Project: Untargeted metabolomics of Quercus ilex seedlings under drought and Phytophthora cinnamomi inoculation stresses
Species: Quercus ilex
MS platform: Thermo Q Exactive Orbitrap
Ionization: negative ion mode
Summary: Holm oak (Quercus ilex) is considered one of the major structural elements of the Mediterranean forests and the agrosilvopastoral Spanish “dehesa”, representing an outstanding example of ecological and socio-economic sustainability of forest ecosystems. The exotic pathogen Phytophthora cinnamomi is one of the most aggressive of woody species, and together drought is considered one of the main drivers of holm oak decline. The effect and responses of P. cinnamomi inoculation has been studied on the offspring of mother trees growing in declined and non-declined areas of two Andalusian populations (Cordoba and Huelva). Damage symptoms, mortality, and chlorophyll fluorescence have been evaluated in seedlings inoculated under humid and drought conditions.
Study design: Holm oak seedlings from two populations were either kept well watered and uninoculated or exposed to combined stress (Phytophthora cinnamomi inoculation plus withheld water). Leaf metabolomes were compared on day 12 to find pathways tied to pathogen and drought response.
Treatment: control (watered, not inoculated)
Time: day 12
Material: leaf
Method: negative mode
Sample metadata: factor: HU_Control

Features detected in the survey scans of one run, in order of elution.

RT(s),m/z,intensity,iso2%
234,405.080,1.9e6,-
234,345.119,5.3e6,-
234,435.069,3.8e6,-
234,487.167,1.4e6,-
234,756.106,1.2e6,-
235,497.166,1.1e6,-
235,113.989,5.9e6,-
235,329.087,3.7e6,-
235,425.145,2.5e6,-
235,451.160,1.6e6,-
235,433.135,1.4e6,-
235,728.659,9.0e5,-
235,495.078,1.0e6,-
236,748.109,2.3e6,-
236,112.981,2.2e6,-
236,319.085,1.8e6,-
236,219.124,1.1e6,-
236,407.192,3.4e6,-
236,612.075,2.8e6,-
236,529.177,1.1e6,-
236,728.157,9.8e5,-
236,633.073,3.8e6,8
236,659.117,1.1e6,-
236,475.034,7.7e5,-
237,113.989,5.9e6,-
237,584.124,2.5e6,-
237,211.061,1.8e6,-
237,830.097,1.8e6,-
237,405.049,2.9e6,-
237,112.982,2.2e6,-
237,686.065,1.2e6,-
237,897.188,8.4e5,15
238,423.093,3.9e6,4
238,483.078,2.8e6,4
238,508.100,1.4e6,-
238,355.067,2.2e6,-
238,1017.209,8.4e5,22
238,479.083,1.1e6,-
239,691.107,9.9e5,-
239,433.077,8.4e5,-
239,481.099,6.0e6,4
239,652.132,1.8e6,-
239,785.084,1.0e6,14
240,607.146,1.3e6,-
240,257.103,1.0e6,-
240,881.193,4.1e6,15
240,527.140,1.4e6,-
240,625.116,8.5e5,-
241,167.035,4.1e6,-
241,451.218,3.8e6,4
241,138.056,9.6e5,-
241,113.989,6.2e6,-
241,112.982,2.1e6,-
241,167.071,1.7e6,-
241,465.103,1.6e6,-
241,243.087,9.6e5,-
241,720.158,2.6e6,-
241,489.198,1.3e6,-
242,78.959,2.5e6,-
242,165.055,1.2e6,-
242,415.067,9.9e5,-
242,677.208,8.5e5,-
242,419.098,7.7e5,-
242,435.150,1.5e6,-
242,373.092,1.3e6,-
242,393.176,1.9e6,-
242,112.982,2.4e6,-
242,407.155,1.4e6,-
243,287.056,5.9e6,-
243,591.114,2.4e6,-
243,285.040,9.8e5,-
243,241.108,1.8e6,-
243,389.145,1.4e6,-
243,303.051,5.5e6,-
243,675.111,3.0e6,8
243,645.122,9.4e5,-
244,329.087,2.4e6,-
244,421.112,1.2e6,-
244,347.077,1.1e6,-
244,575.119,9.5e5,-
244,427.064,8.9e5,-
244,375.093,1.6e6,-
245,551.039,2.5e6,-
245,597.107,1.6e6,-
245,581.091,1.6e6,-
245,519.090,1.4e6,33
245,369.082,1.0e6,-
245,327.108,2.1e6,-
245,483.078,3.5e6,6
245,437.109,1.7e6,-
245,652.132,1.2e6,-
246,603.070,3.8e6,-
246,501.183,9.1e5,-
246,511.203,1.1e6,-
247,348.130,3.4e6,-
247,181.051,3.2e6,-
247,457.171,8.9e5,-
247,144.045,4.3e6,-
247,439.161,2.6e6,-
247,112.982,2.4e6,-
